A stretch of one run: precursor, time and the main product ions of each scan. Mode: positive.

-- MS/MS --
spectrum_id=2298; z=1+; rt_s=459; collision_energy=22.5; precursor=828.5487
86.096 3%,
146.982 10%,
184.073 17%,
239.238 4%,
313.274 2%,
547.453 2%,
551.504 100%,
623.493 3%,
642.536 2%,
645.486 12%,
671.453 10%,
730.529 13%,
769.471 7%,
828.553 2%

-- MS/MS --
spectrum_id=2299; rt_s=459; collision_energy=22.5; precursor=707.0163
184.073 100%,
185.077 3%

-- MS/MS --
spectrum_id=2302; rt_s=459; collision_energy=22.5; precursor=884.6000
75.104 2%,
86.939 2%,
184.074 12%,
283.019 41%,
284.023 9%,
341.306 3%,
624.500 4%,
726.283 3%,
749.515 3%,
884.611 100%

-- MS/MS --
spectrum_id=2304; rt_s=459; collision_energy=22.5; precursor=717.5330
86.096 4%,
146.982 12%,
184.073 100%,
523.471 3%,
545.456 7%,
669.450 8%,
706.537 7%

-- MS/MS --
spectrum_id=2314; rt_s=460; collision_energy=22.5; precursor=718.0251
86.096 2%,
184.073 100%

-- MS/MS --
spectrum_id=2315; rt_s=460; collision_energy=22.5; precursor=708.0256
184.073 100%,
185.077 17%

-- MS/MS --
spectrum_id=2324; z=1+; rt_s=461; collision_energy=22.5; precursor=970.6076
168.014 4%,
176.874 4%,
228.875 6%,
236.237 39%,
252.272 4%,
264.268 100%,
282.279 8%,
486.577 5%,
518.530 7%,
530.529 31%,
548.540 96%,
710.593 6%,
872.639 33%,
920.955 6%

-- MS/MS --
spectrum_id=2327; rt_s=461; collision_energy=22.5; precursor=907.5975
65.055 2%,
86.096 5%,
95.086 5%,
96.089 3%,
98.984 3%,
99.011 3%,
107.086 3%,
111.003 3%,
121.101 4%,
184.074 4%,
190.907 3%,
205.194 6%,
206.198 4%,
240.008 3%,
266.255 6%,
310.705 3%,
339.289 33%,
340.293 40%,
341.295 29%,
342.299 6%,
510.360 3%,
522.980 3%,
627.530 15%,
628.538 74%,
629.541 85%,
630.544 100%,
896.355 3%

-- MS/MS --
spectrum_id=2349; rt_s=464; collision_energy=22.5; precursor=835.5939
81.070 2%,
95.085 5%,
184.073 100%,
185.077 23%,
186.078 15%,
267.269 2%,
341.305 5%,
398.271 2%,
651.534 96%,
835.597 7%

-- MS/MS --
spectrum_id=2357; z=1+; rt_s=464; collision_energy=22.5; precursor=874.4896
125.852 10%,
145.868 9%,
223.973 100%,
232.141 10%,
238.905 13%,
367.195 70%,
407.942 12%,
571.474 13%,
591.674 11%,
618.038 11%,
620.917 11%,
641.122 14%,
695.467 17%,
754.534 42%,
787.465 11%,
799.739 12%

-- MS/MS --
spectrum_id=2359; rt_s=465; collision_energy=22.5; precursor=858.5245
86.096 2%,
120.966 4%,
184.073 100%,
207.998 48%,
651.535 8%,
673.516 18%,
771.497 3%,
858.527 5%

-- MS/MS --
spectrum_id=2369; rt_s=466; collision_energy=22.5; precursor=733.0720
184.073 100%,
185.077 3%

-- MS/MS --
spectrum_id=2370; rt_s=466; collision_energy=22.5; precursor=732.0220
184.073 100%

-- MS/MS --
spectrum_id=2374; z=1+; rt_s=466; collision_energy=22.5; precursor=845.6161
74.050 2%,
126.129 2%,
184.073 100%,
234.214 2%,
445.508 2%,
520.132 3%,
732.558 26%

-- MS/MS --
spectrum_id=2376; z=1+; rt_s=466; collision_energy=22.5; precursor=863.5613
67.060 3%,
69.070 2%,
81.070 5%,
83.085 5%,
95.086 7%,
97.101 5%,
109.101 2%,
121.101 2%,
184.073 40%,
265.252 9%,
339.288 2%,
603.534 100%,
677.549 4%,
678.554 24%,
732.557 11%

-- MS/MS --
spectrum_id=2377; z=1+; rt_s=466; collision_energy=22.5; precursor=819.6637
184.073 100%,
732.552 19%

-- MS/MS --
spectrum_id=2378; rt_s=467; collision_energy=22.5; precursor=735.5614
184.073 100%,
185.077 35%,
186.078 26%,
187.081 3%,
735.562 8%

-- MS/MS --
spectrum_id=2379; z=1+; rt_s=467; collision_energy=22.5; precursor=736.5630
184.073 100%,
185.077 46%,
186.078 50%,
187.081 12%,
188.082 2%,
736.565 12%

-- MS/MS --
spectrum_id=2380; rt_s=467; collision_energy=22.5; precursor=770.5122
86.096 2%,
162.956 3%,
184.073 100%,
711.435 2%

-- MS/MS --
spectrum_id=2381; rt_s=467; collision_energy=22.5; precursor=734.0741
184.073 100%,
185.077 16%

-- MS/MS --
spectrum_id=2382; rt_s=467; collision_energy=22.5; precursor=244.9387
53.084 64%,
127.036 80%,
129.139 100%,
218.006 98%

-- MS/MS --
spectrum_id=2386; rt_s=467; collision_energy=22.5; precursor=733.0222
184.073 100%,
185.077 4%

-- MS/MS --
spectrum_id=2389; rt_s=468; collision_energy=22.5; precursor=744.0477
86.096 3%,
146.982 6%,
184.073 100%,
196.074 10%,
571.469 5%,
695.461 4%,
732.555 3%

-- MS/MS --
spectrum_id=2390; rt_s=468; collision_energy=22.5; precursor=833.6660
184.073 100%,
185.077 6%,
732.554 8%

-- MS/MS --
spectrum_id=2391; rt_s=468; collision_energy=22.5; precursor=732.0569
184.073 100%

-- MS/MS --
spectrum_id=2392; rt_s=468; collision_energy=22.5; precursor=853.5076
83.949 4%,
86.096 7%,
146.982 47%,
184.074 21%,
230.223 6%,
364.989 5%,
466.664 6%,
479.438 4%,
495.388 5%,
550.489 9%,
571.468 20%,
572.472 38%,
603.596 5%,
695.463 5%,
696.466 58%,
754.525 6%,
755.537 100%,
777.335 5%

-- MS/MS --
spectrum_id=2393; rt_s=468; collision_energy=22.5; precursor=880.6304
67.060 5%,
95.085 2%,
265.252 5%,
538.519 5%,
556.529 2%,
603.534 100%

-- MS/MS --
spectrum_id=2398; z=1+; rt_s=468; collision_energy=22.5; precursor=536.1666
73.047 5%,
149.045 14%,
167.056 18%,
221.085 2%,
223.064 8%,
239.094 7%,
281.050 18%,
299.061 100%,
344.978 3%,
359.029 14%,
415.037 32%,
503.109 17%

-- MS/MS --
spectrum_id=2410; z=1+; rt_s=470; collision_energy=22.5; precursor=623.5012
52.933 6%,
57.070 7%,
57.899 6%,
57.901 5%,
67.054 11%,
71.086 10%,
79.054 9%,
85.101 9%,
91.054 14%,
95.086 10%,
105.070 6%,
107.962 6%,
117.070 7%,
118.865 7%,
312.922 7%,
452.256 7%,
587.876 8%,
623.503 100%

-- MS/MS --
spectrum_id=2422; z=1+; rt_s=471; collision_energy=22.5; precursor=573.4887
82.964 58%,
110.101 65%,
257.134 61%,
304.807 64%,
313.273 100%,
340.292 71%,
573.485 79%

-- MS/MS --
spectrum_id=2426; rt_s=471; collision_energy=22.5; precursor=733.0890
184.073 100%,
185.077 4%

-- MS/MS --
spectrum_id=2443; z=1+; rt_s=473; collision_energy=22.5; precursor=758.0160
184.073 100%

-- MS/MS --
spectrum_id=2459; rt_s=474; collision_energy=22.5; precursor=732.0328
184.073 100%

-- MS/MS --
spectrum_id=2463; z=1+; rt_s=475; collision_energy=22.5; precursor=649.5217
67.054 16%,
77.944 16%,
93.070 18%,
94.901 18%,
95.086 23%,
101.112 15%,
299.795 21%,
324.156 17%,
437.207 18%,
533.481 20%,
649.517 100%

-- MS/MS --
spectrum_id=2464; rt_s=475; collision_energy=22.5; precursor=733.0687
184.073 100%,
185.077 3%

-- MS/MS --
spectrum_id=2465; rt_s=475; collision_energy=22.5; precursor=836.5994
67.054 2%,
71.086 3%,
79.054 2%,
81.070 4%,
85.101 2%,
91.054 2%,
93.070 3%,
95.086 5%,
97.101 2%,
105.070 2%,
109.101 3%,
117.070 2%,
119.085 3%,
131.085 3%,
145.101 2%,
184.073 25%,
185.077 6%,
341.305 6%,
398.268 2%,
651.534 100%,
652.536 3%

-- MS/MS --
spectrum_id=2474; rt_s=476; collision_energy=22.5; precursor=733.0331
184.073 100%,
185.077 2%

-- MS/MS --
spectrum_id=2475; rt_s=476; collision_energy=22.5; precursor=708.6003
184.073 100%,
185.077 39%,
186.078 30%,
187.081 3%

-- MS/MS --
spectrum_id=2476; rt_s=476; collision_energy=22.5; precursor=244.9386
50.644 11%,
63.587 11%,
69.649 14%,
75.208 15%,
78.451 13%,
82.621 12%,
85.311 13%,
88.043 16%,
91.237 100%,
100.204 16%,
102.149 13%,
107.329 15%,
121.496 14%,
150.579 14%,
226.180 19%

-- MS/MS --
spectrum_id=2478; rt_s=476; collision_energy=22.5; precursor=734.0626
184.073 100%,
185.077 16%

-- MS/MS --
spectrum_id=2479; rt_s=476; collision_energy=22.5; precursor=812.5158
67.054 3%,
81.070 4%,
85.101 2%,
88.040 2%,
95.085 3%,
109.101 3%,
120.966 5%,
121.101 2%,
164.009 26%,
184.073 82%,
185.077 31%,
186.077 21%,
300.009 2%,
339.288 32%,
341.305 19%,
627.428 4%,
627.534 100%,
649.520 9%,
671.501 61%,
689.503 4%,
732.268 2%,
749.454 2%,
769.476 27%,
812.511 17%

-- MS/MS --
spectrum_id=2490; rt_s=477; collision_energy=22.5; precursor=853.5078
146.982 25%,
162.959 7%,
184.073 8%,
316.806 7%,
523.785 6%,
545.413 7%,
571.468 11%,
572.470 32%,
625.139 8%,
696.467 54%,
754.535 8%,
755.540 100%,
807.661 9%

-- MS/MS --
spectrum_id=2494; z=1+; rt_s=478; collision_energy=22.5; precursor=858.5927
88.544 3%,
91.235 23%,
111.212 2%,
116.322 2%,
128.267 3%,
184.073 100%,
201.325 2%,
207.998 6%,
234.484 2%,
312.601 2%,
427.640 2%

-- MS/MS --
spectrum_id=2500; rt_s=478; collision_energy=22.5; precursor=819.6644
184.073 100%,
219.239 2%,
220.861 2%,
732.559 15%

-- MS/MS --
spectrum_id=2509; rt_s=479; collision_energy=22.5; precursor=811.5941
95.086 3%,
184.073 100%,
185.077 35%,
186.078 17%,
203.180 3%,
341.304 32%,
627.534 72%,
811.596 6%

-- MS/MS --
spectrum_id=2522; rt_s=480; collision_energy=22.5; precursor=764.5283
71.086 2%,
81.070 7%,
95.086 4%,
109.101 2%,
184.073 85%,
185.077 4%,
186.079 2%,
313.275 4%,
577.519 15%,
578.522 29%,
579.526 100%,
623.503 63%

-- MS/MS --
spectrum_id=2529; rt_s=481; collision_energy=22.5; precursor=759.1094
184.073 100%,
185.077 4%

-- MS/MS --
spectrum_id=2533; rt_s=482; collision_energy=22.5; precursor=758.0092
184.073 100%

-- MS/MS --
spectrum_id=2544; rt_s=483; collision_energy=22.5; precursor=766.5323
81.070 4%,
95.086 5%,
109.101 3%,
121.101 2%,
123.116 2%,
135.116 2%,
184.073 4%,
265.252 5%,
339.289 20%,
577.519 100%,
625.519 65%

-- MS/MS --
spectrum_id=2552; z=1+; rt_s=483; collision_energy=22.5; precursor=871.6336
117.030 2%,
184.073 100%,
421.295 2%,
625.106 3%,
758.575 22%

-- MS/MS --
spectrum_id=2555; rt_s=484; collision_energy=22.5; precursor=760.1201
184.073 100%,
185.077 16%

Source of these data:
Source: Homo sapiens
Acquired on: Thermo Q Exactive Orbitrap
Sample: method: Reversed phase; Acquity CSH C18 (100 x 2.1mm, 1.7um); strain: HepG2; material: HepG2 cells; time: 24 h; treatment: desaturase inhibitor; variable: SDC_i
Dataset: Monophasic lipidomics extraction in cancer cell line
